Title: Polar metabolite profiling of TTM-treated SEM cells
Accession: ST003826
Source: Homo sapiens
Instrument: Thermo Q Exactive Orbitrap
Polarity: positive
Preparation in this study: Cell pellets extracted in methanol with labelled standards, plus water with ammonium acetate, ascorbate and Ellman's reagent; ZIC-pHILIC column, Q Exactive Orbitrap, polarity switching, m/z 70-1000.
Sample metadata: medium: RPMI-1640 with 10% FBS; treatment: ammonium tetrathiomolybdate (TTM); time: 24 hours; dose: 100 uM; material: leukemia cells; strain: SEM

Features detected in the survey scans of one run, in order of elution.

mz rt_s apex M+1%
391.088 712 1.2e5 -
144.066 713 6.1e5 -
257.092 713 4.0e5 -
230.991 713 2.1e5 -
115.039 713 1.2e5 -
147.029 713 1.1e5 -
118.065 713 9.2e4 -
308.062 713 8.8e4 -
213.088 714 9.0e5 -
322.078 714 8.0e5 13
289.115 714 1.4e5 -
325.096 716 8.4e4 -
215.081 718 7.0e5 -
126.055 718 6.0e5 -
271.057 718 3.7e5 -
320.062 718 1.9e5 -
265.075 718 1.3e5 -
359.061 718 9.5e4 -
295.086 718 9.3e4 -
142.939 718 9.1e4 -
349.089 718 8.9e4 -
256.176 718 8.1e4 -
139.018 719 2.7e5 -
365.120 719 1.3e5 -
97.992 719 1.2e5 -
271.046 719 9.0e4 -
206.067 720 2.3e5 -
136.062 721 2.1e5 -
285.040 721 1.4e5 -
272.039 721 1.1e5 -
393.145 722 9.1e4 -
95.061 724 2.5e5 -
131.118 725 7.9e4 -
483.993 726 7.4e5 14
356.083 726 1.8e5 -
505.977 726 1.0e5 -
125.071 727 8.2e5 -
245.027 727 7.1e5 9
331.078 727 3.6e5 -
240.072 727 3.4e5 -
205.035 727 2.0e5 -
378.067 727 8.0e4 -
368.083 728 2.8e5 -
322.993 728 2.6e5 -
400.146 728 1.3e5 -
261.001 728 1.2e5 -
362.986 728 9.1e4 -
371.061 728 8.5e4 -
350.073 729 2.9e5 -
341.004 729 1.3e5 -
606.086 729 8.7e4 -
284.061 729 8.5e4 -
474.089 731 8.0e4 -
136.062 732 2.2e5 -
390.066 732 1.5e5 -
419.083 735 8.3e4 -
200.104 735 8.3e4 -
301.067 736 1.2e5 -
372.115 736 1.2e5 -
292.103 738 1.4e5 -
273.022 738 8.7e4 -
386.094 738 7.9e4 -
208.046 741 5.8e5 -
338.073 742 1.4e5 -
477.087 742 8.6e4 -
377.071 744 2.3e5 -
422.094 744 1.7e5 -
988.590 745 9.6e4 -
343.028 746 1.7e5 -
241.119 747 2.7e5 -
136.062 747 1.9e5 -
395.094 747 1.1e5 -
354.068 748 1.1e5 -
189.160 749 1.8e5 -
243.966 749 1.1e5 -
210.101 751 1.2e5 -
188.176 752 3.3e5 -
424.104 752 1.7e5 -
176.140 752 8.5e4 -
286.250 753 1.0e5 -
988.649 753 9.6e4 -
309.046 755 2.0e5 -
331.028 755 1.6e5 -
369.250 755 1.4e5 -
336.057 755 1.3e5 -
170.093 755 1.1e5 -
397.090 755 9.8e4 -
399.125 755 9.0e4 -
341.049 757 2.4e5 -
988.707 757 8.2e4 -
136.062 760 1.8e5 -
364.125 761 1.7e5 -
345.044 761 1.1e5 -
545.984 761 1.0e5 -
133.098 764 2.0e5 -
524.000 765 8.4e5 9
167.082 765 4.6e5 -
116.071 765 3.7e5 -
376.050 765 1.9e5 -
373.039 765 1.8e5 -
